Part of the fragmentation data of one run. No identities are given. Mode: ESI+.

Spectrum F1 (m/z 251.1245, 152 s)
105.0299 91
129.0613 64
133.0364 72
135.1051 70
139.0797 82
193.1199 70
202.0331 66
220.0157 75
237.0264 68
251.1220 999

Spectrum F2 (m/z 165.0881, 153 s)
97.0739 188
123.0841 146
147.1198 111
161.9843 111
165.0910 999

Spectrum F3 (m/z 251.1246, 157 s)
94.0360 107
99.0419 109
167.0965 130
168.1099 202
177.1031 105
183.1060 143
186.1215 90
214.1124 338
231.1125 97
251.1223 999

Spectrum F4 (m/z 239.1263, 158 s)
99.0460 176
117.0925 147
163.0782 999
165.0935 168
200.0894 212
205.0754 139
211.0885 139
215.0785 152
222.1333 152
223.0614 163

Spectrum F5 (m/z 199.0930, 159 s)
85.0630 43
105.0309 81
111.1211 90
137.0823 55
147.1150 64
155.1059 47
167.1145 61
177.0082 53
181.0833 39
199.0899 999

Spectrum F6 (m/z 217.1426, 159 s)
105.0336 129
109.0899 34
111.0821 48
113.0559 34
119.0807 46
153.0780 73
180.1077 149
199.1163 97
215.0160 59
217.1399 999

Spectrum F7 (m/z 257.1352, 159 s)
107.0812 81
167.1455 93
181.0398 76
181.0909 81
217.0723 82
221.1096 101
233.0544 84
241.1390 81
255.2405 92
257.1342 999

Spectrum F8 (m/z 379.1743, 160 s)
161.0422 509
162.0670 322
163.0753 872
167.0756 358
181.0417 334
193.0838 892
207.1024 999
230.1126 394
361.1243 322
361.1687 382

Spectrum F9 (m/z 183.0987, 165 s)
117.0512 155
121.0441 139
125.0600 142
140.9488 177
151.0772 174
159.9594 180
165.0923 395
167.1039 145
169.9825 152
183.1019 999

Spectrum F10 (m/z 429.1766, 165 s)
137.0630 280
139.0387 245
145.0662 307
173.0975 557
183.0929 241
205.0749 372
220.1030 320
233.1124 350
233.1329 539
251.1288 999

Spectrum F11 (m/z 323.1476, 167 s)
111.1138 65
123.0735 53
155.1195 57
165.0684 57
181.0478 67
189.0148 59
305.1440 66
321.1233 139
321.2386 107
323.1485 999

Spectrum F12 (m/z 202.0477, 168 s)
123.0750 138
131.0664 114
137.0890 95
143.1146 185
147.1045 148
155.1019 99
167.0993 95
178.9871 120
183.1289 221
202.0512 999

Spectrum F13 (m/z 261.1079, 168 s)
119.0947 315
127.0819 214
174.0673 188
183.0989 271
197.1185 233
209.1395 195
225.1464 500
226.1181 203
243.1219 999
245.1073 263

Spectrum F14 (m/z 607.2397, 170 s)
265.1168 280
265.1353 220
267.1575 280
291.1282 204
293.1215 191
307.1431 259
337.1077 314
365.1357 685
605.2159 553
607.2372 999

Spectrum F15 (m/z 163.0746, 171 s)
105.0338 999

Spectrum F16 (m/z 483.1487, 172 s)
181.0469 999
182.0502 101
199.0648 46
207.0656 59
231.0623 138
249.0786 43
283.1452 41
325.0784 46
343.1033 86
481.2577 43

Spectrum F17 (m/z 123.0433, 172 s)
79.0481 144
95.0837 137
105.0734 82
123.0409 999

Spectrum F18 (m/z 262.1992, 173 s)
121.0983 94
127.1074 109
150.1312 81
189.1116 91
209.1473 185
227.0947 124
227.1315 371
227.1650 999
228.1704 113
245.1380 161

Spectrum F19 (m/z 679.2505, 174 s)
181.0514 70
182.0538 33
337.1030 572
338.0837 84
338.0999 83
343.0983 40
365.0478 52
365.1351 999
365.1933 35
366.1394 170

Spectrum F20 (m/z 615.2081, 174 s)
151.0223 62
169.0459 42
181.0485 999
182.0427 38
199.0563 55
313.0898 130
325.0921 48
343.1018 200
613.2921 42
613.3519 196

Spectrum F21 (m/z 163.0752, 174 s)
87.9567 56
89.0431 37
101.0728 65
101.1033 52
103.0396 69
105.0313 185
107.0701 228
131.0440 22
163.0730 999

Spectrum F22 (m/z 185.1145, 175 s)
111.0394 46
139.1058 65
163.1017 127
163.1177 93
167.1270 43
169.0856 48
170.0425 48
177.0490 73
180.0196 48
185.1145 999

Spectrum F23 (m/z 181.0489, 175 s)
93.0683 44
101.0284 54
107.0894 51
153.0154 41
153.1311 43
159.9710 78
163.1280 46
164.1383 40
165.0918 58
181.0459 999

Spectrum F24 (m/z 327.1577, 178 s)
133.0582 663
137.0601 923
163.0763 627
213.1338 452
241.1067 381
256.1183 417
301.1389 999
309.1696 546
325.1580 439
325.1999 663

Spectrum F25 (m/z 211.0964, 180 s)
105.0346 439
111.0611 115
139.1134 103
149.0160 87
149.0566 999
150.0640 120
155.0596 159
157.0556 152
164.1151 68
203.0472 108

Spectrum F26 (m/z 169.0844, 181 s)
109.0410 92
109.0959 63
123.0799 68
124.1245 90
141.1280 48
151.1107 78
166.9950 71
169.0853 999

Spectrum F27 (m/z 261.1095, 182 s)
109.0367 101
189.1100 112
197.0973 112
197.1174 132
215.1174 119
225.1496 106
227.1311 117
243.1669 104
245.1232 106
261.1119 999

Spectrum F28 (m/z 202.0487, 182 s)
87.0228 140
141.0914 76
144.9571 98
174.0998 120
184.0950 47
184.1381 98
185.1282 79
187.0790 91
198.0406 47
202.0479 999

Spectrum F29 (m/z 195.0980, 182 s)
149.0610 94
149.9803 87
150.0847 101
150.1003 87
151.1129 168
159.1145 74
177.1285 158
188.9831 86
189.0157 87
195.0991 999

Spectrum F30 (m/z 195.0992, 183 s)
99.0432 308
101.0600 281
150.0702 569
150.1002 220
168.0593 173
168.1006 146
170.9926 159
176.0749 180
177.1272 227
195.0997 999

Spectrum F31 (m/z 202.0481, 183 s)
97.9903 137
142.0846 82
145.0676 122
157.0854 90
171.0524 87
183.1070 186
183.1368 137
202.0474 999

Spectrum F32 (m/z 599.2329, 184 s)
167.0734 63
181.0492 282
205.0831 61
227.0567 146
245.0681 178
263.0562 105
263.0820 177
265.1067 144
343.1074 77
415.1629 999

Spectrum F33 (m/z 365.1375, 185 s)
163.0721 14
179.0658 17
211.0929 15
217.0834 13
243.0883 22
349.2020 13
363.1137 14
363.1553 18
363.1888 30
365.1349 999

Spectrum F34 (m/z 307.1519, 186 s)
121.1035 19
127.1011 13
159.1042 16
187.0512 14
189.1115 17
255.1751 13
268.1036 12
289.1352 39
305.1277 81
307.1497 999

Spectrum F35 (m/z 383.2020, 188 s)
168.0756 180
249.1168 198
283.1509 228
321.1411 253
363.1779 168
363.2482 190
365.1571 220
381.1443 240
381.1884 966
383.2070 999

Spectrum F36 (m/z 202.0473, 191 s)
95.0894 124
103.0675 157
141.1015 152
184.9333 89
187.1234 96
202.0464 999

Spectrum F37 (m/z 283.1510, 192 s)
92.8904 60
114.0843 68
169.1122 52
185.1318 50
189.0872 66
207.0503 69
225.0853 57
256.1049 55
281.1389 163
283.1518 999

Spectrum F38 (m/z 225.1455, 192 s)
107.0865 135
131.0838 125
149.1041 144
165.1222 83
167.1443 148
179.1100 119
191.1008 201
207.1333 262
221.0734 108
225.1443 999

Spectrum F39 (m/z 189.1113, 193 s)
97.1000 130
125.0895 275
143.0827 181
143.1067 154
145.1161 151
153.0245 175
154.1005 151
161.0107 148
161.0863 133
189.1091 999

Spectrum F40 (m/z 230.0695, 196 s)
105.0337 999
149.0595 220
150.0630 554
151.0640 146
163.0249 141
178.9969 252
197.0090 352
212.1022 285
215.0226 805
230.0692 313

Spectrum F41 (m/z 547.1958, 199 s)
181.0487 41
233.0767 194
337.1025 999
337.1897 35
338.1114 204
339.1045 48

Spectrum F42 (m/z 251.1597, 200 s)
126.0931 79
136.0770 103
167.0590 80
189.0910 65
223.1298 79
229.0714 80
233.1059 93
235.2049 85
247.0874 73
251.1589 999

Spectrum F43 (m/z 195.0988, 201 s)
125.0793 79
195.0983 999

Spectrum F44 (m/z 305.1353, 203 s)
105.0377 41
172.1095 50
247.1748 43
263.1221 33
271.1897 43
283.0185 60
285.0555 59
285.1539 59
291.0506 31
305.1341 999

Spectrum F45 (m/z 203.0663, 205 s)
87.0321 138
101.0582 82
119.0783 129
154.0538 208
164.0308 111
167.1413 131
180.0261 37
192.0347 173
197.0606 119
203.0630 999

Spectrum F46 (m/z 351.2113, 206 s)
188.0863 78
207.1149 84
235.0913 117
249.1349 91
333.1165 107
333.1781 87
349.1364 149
349.1682 156
349.2007 180
351.2127 999

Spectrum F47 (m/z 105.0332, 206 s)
105.0157 142
105.0334 999
105.0715 114

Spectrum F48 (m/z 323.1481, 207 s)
105.0142 57
107.0498 64
171.0576 61
177.1598 62
259.1404 60
281.1443 92
289.1198 61
305.2401 69
321.1545 223
323.1443 999

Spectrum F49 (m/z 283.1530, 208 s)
121.0809 260
135.1205 297
143.1044 336
183.0874 300
207.0622 524
213.1797 323
265.1410 521
265.2541 320
281.1722 429
283.1527 999

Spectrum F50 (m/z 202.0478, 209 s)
101.0482 119
121.0992 163
125.1005 128
139.1047 245
167.0989 98
184.1444 115
185.1066 92
185.1223 128
202.0446 999

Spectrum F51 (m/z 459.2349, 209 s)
121.0638 111
149.0656 120
190.0875 114
211.1254 104
233.0519 278
233.0773 999
234.0737 117
249.1345 210
337.1189 107
457.2168 185

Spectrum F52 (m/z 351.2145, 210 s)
149.0495 48
167.0701 46
219.0930 55
261.1350 50
292.2042 53
329.0080 48
333.2094 81
334.1971 49
349.1976 236
351.2146 999

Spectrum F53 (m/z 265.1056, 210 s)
91.0484 149
106.0282 151
150.1335 154
151.0470 134
179.0010 224
179.1056 163
197.0056 131
238.9773 140
261.1047 146
265.1096 999

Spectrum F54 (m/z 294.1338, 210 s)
105.0310 118
149.0596 960
150.0613 128
161.1288 103
173.1071 115
181.0453 112
211.0937 999
212.0985 204
219.0863 121
237.0362 109

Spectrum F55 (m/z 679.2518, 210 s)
181.0458 29
337.1033 560
338.1035 112
351.1874 27
363.1664 42
365.1364 999
365.2041 41
366.1428 211
367.1377 72
435.1725 34

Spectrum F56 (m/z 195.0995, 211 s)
95.0839 999
105.0293 947
108.0458 302
109.1063 867
111.1007 237
133.1107 815
157.0023 381
159.0851 539
177.8015 329
178.1265 434

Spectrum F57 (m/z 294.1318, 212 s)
84.0468 388
99.0342 301
121.0965 392
149.0532 598
173.0707 333
189.0457 297
203.0888 297
211.0975 999
292.0693 306
294.1316 324

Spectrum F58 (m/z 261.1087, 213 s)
105.0323 58
149.0537 55
160.9946 75
162.0547 104
168.0721 62
173.0948 62
173.1224 52
199.1250 64
230.0746 61
261.1062 999

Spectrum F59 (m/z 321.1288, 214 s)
123.0438 143
221.0793 110
249.0788 98
258.0565 87
263.1194 80
293.0337 80
319.1168 244
319.1468 109
319.2169 83
321.1320 999

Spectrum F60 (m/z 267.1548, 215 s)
95.0480 98
107.0904 103
155.0722 81
189.0874 92
191.1088 107
231.1168 85
249.1020 77
249.1526 77
250.1299 96
267.1550 999

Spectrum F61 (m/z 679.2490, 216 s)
337.1068 550
338.1085 88
363.1789 56
365.1350 999
366.1371 171
366.1940 25
367.1161 23
367.1456 28
367.1698 23
367.2166 36

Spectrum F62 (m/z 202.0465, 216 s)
89.0157 188
95.0875 340
143.0870 166
154.0326 102
161.0287 166
163.0762 287
183.1364 157
187.1405 237
202.0471 999

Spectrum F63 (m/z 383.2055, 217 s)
123.0404 343
167.0608 137
173.0949 150
183.0993 275
233.0809 131
263.1657 137
265.1406 181
381.1864 358
381.2285 244
383.2001 999

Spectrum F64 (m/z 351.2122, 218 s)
139.0781 338
143.1110 347
201.0828 338
211.1145 273
211.1328 278
245.1179 490
324.1294 319
333.1646 282
349.1286 398
349.1877 999

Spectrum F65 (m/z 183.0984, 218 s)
97.9579 338
108.0317 413
125.0526 360
131.9755 180
141.9580 488
159.9690 999
160.9604 413
167.1035 511

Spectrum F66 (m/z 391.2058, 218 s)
149.0175 61
245.1341 84
251.1231 143
312.3102 76
333.1848 83
373.1915 69
389.1700 82
389.1967 76
389.2517 262
391.2010 999

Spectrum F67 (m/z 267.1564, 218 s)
93.0737 149
107.0895 97
109.0999 124
125.0749 142
185.0818 95
209.1010 102
243.0497 95
249.1460 95
249.1791 97
267.1537 999

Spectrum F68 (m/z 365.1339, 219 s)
135.0795 18
175.1336 19
181.0779 17
183.0946 18
243.0907 24
249.1099 18
347.2349 20
363.1180 20
363.1713 42
365.1358 999

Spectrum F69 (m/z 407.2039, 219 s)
167.0718 115
209.0880 54
210.0792 58
233.0625 75
233.0892 61
233.1116 71
251.1213 265
372.1064 55
405.1837 179
407.2003 999

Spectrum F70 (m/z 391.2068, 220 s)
101.0656 71
176.0715 80
205.0878 136
233.0431 66
249.0720 71
373.1596 76
389.1556 131
389.2230 342
389.2525 757
391.2014 999

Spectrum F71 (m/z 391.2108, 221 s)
219.0989 86
227.0753 80
227.1253 146
233.0808 111
245.1296 94
251.1439 92
308.0693 76
335.1500 78
389.2465 999
391.2098 295

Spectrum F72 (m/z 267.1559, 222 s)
93.0509 903
105.0305 734
123.1219 999
125.0567 818
133.0264 686
165.1227 674
180.0082 746
191.1427 746
207.0972 698
251.1666 963

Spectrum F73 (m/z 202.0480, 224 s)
161.9916 119
178.9721 88
185.1317 57
202.0492 999

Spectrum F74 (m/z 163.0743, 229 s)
105.0333 595
163.0743 999

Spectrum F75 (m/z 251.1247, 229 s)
97.9748 523
123.0667 661
139.0309 892
152.0352 569
169.1165 738
217.1905 830
221.0296 446
235.0864 630
235.1548 676
235.1759 999

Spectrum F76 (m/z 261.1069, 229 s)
117.0949 677
119.0898 661
137.0990 610
138.1046 999
162.0814 999
209.0037 914
219.1494 406
224.0593 897
231.9560 440
254.9432 728

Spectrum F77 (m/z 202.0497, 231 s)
95.0827 876
97.1018 999
107.0875 629
130.0744 419
132.0786 592
184.1119 419
185.1302 432
189.1096 543

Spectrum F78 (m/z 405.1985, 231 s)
111.0808 582
183.8496 323
213.1040 999
231.1256 308
233.0784 496
239.1307 537
339.2345 346
369.1880 406
387.2028 898
403.1541 376

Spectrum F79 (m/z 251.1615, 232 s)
135.0860 34
136.9413 37
177.0832 34
191.1778 44
195.0932 49
195.1390 32
215.0369 58
233.1823 34
249.1477 32
251.1607 999

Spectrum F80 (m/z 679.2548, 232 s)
337.1019 676
338.1072 75
339.1124 38
365.0289 39
365.0767 78
365.1331 999
365.1941 72
366.1396 162
367.1447 63
367.2094 33

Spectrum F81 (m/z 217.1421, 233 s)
101.0625 130
105.0200 100
111.0748 105
146.1024 154
153.1185 95
198.0182 127
199.0947 171
199.1306 115
215.0047 139
217.1400 999

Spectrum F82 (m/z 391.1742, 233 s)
217.1491 123
231.1210 342
245.1252 112
269.1554 114
355.2104 104
356.2241 111
373.2245 262
374.2221 102
389.1910 402
391.1687 999

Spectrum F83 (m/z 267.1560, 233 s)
105.0327 154
150.0967 96
159.1149 67
193.0782 80
209.1302 127
215.1007 72
249.1286 156
250.1046 94
250.1803 65
267.1532 999

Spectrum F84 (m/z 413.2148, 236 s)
91.0559 95
101.0625 114
125.0583 110
152.0300 112
153.0875 204
264.2074 103
361.2538 110
411.1601 195
411.2702 183
413.2160 999

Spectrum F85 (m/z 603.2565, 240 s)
243.0918 27
261.1090 193
262.1056 31
363.1700 32
364.1833 25
365.1347 999
366.1416 209
367.1400 28
367.1805 22
367.2070 33

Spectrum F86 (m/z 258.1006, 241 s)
105.0343 497
160.9876 118
163.0751 999
164.0811 659
178.9978 134
197.0082 284
215.0199 523
240.1344 276
241.1157 121
258.0984 462

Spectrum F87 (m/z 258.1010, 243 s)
105.0354 305
161.1353 190
163.0773 623
164.0781 999
197.0108 683
215.0132 320
223.0818 250
239.1292 230
240.1301 265
258.1022 210

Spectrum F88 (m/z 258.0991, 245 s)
105.0338 400
160.9903 279
163.0763 559
164.0791 986
179.0039 225
197.0118 419
215.0221 999
239.1208 417
240.1287 510
258.1011 760

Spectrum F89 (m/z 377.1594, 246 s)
105.0307 57
160.9891 119
178.9927 76
197.0841 109
215.0210 160
258.0992 999
295.0782 198
296.0988 113
313.0976 106
375.1695 61

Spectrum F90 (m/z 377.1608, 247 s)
111.0855 292
206.1011 356
207.1040 297
209.0636 315
258.0944 702
265.0518 351
295.0788 999
313.0815 364
359.2524 329
375.2086 585

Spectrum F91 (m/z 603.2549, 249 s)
177.1113 28
259.0976 58
260.1025 33
261.1074 260
262.1128 56
333.1487 30
365.1351 999
366.1404 233
367.1471 34
367.2212 43

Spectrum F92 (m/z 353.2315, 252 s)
117.0741 75
167.0756 99
197.0529 76
207.0573 69
222.0279 86
265.1353 69
351.1486 192
351.1961 198
351.2204 267
353.2313 999

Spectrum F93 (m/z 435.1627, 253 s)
163.1144 12
233.0719 11
235.1315 24
277.2048 13
317.1111 12
377.1566 29
433.1620 12
433.2055 27
433.2534 36
435.1628 999

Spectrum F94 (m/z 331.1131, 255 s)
88.1125 52
149.0611 632
171.0973 50
177.0892 106
241.0892 45
311.2018 62
311.2291 47
329.1610 52
329.1960 47
331.1164 999

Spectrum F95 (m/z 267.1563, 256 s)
101.0135 110
105.0339 105
159.0823 100
191.0379 81
207.0766 92
209.0995 76
237.0452 90
241.0484 99
251.1646 131
267.1555 999

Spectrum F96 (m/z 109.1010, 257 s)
82.7839 117
109.1018 999

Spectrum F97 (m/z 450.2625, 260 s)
153.0793 87
189.1138 160
227.1292 540
228.1319 135
245.1336 443
246.1357 91
397.2134 93
415.2317 999
416.2419 185
431.2629 92

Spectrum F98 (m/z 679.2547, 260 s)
337.1028 433
338.1039 136
363.1826 34
365.1322 999
365.1974 38
366.0953 41
366.1296 197
379.1700 35
471.1354 33
677.2710 40

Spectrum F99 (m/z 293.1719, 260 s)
97.0973 170
99.0701 149
123.0355 137
177.0814 139
181.0759 175
183.1061 154
235.1329 293
277.2199 135
291.0761 146
293.1755 999

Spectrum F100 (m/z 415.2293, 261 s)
125.0971 121
126.1026 76
181.1214 104
209.0887 96
227.1367 145
261.1028 91
379.1745 76
397.2033 87
413.2002 96
415.2292 999

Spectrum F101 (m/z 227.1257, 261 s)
97.0852 536
99.0511 957
193.0993 978
193.1295 652
208.1779 494
209.0496 557
209.1517 999
211.0712 589
211.1010 610
211.1201 967

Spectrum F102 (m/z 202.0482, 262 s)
105.0368 56
129.1195 99
132.1039 114
165.1375 67
182.0424 71
183.1367 92
202.0471 999

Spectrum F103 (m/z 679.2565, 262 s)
337.1038 574
338.1082 168
351.2147 66
353.2254 82
363.1791 45
365.1366 999
366.0779 39
366.1389 314
367.1389 90
367.2100 93

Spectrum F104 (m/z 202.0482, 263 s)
109.0971 120
156.0376 209
168.0909 98
174.1879 123
202.0476 999

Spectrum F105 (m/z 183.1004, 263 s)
90.9422 71
111.0763 137
125.0885 90
126.9635 73
131.9714 84
141.9572 166
159.9489 172
159.9783 82
165.0880 188
183.1004 999

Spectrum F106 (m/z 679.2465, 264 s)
335.1804 38
337.0400 65
337.1036 554
338.1076 89
339.1084 34
351.2023 62
353.2350 44
365.0385 34
365.1360 999
366.1417 165

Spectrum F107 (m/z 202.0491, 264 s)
87.0310 117
179.0011 91
202.0477 999

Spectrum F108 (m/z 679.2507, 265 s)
337.0470 62
337.1049 462
338.1048 55
351.2109 139
353.2316 70
365.1343 999
366.0993 65
366.1370 107
367.1346 38
367.2062 33

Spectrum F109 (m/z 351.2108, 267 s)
120.0820 41
125.0968 48
163.0763 49
195.1029 36
199.1502 37
267.1608 34
292.1204 36
304.0618 39
349.2027 80
351.2129 999

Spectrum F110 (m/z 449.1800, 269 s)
227.1295 74
241.1452 110
245.1368 146
259.1595 67
333.0944 61
411.2394 70
429.2166 53
447.2355 98
447.2945 56
449.1735 999

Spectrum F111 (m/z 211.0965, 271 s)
105.0068 257
105.0335 770
149.0325 513
149.0552 999
150.0617 699
169.0178 159
175.1449 280
182.1541 203
193.1499 243
211.0996 506

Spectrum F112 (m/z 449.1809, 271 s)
233.0749 91
259.1466 100
261.1144 84
333.0917 151
348.0710 83
429.1666 81
429.2215 91
431.2718 90
447.2352 288
449.1752 999

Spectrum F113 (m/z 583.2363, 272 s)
201.1188 104
267.1607 175
343.1534 190
403.1650 106
523.2088 280
524.2089 116
580.3609 113
581.2186 131
581.3553 104
583.2339 999

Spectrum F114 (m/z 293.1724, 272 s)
109.0342 370
111.0787 999
155.1418 318
164.0956 347
165.0891 375
183.0850 468
231.1421 341
249.1164 462
276.1316 306
277.1994 514

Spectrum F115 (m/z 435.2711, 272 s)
222.0784 63
227.1631 65
233.0688 88
247.1012 60
261.1022 75
433.1517 88
433.2168 197
433.2580 168
433.2999 58
435.2712 999

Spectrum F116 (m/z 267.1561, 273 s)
81.0312 93
125.1000 140
203.0672 89
246.0427 89
248.1337 97
249.1323 106
249.1972 129
251.1518 97
251.1758 153
267.1551 999

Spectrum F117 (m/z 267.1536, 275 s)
99.0238 144
125.0972 103
139.0752 105
150.0619 120
235.1484 109
249.1322 171
250.1058 173
251.1958 454
263.0935 128
267.1534 999

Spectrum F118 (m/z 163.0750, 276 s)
105.0233 999
105.0383 853
106.0322 291
106.9718 562

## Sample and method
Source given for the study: environmental samples
Acquired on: maXis
Treatment: cadaver decomposition
Material: soil swab near human cadaver
Method: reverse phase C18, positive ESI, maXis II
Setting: temperate forest facility
Study: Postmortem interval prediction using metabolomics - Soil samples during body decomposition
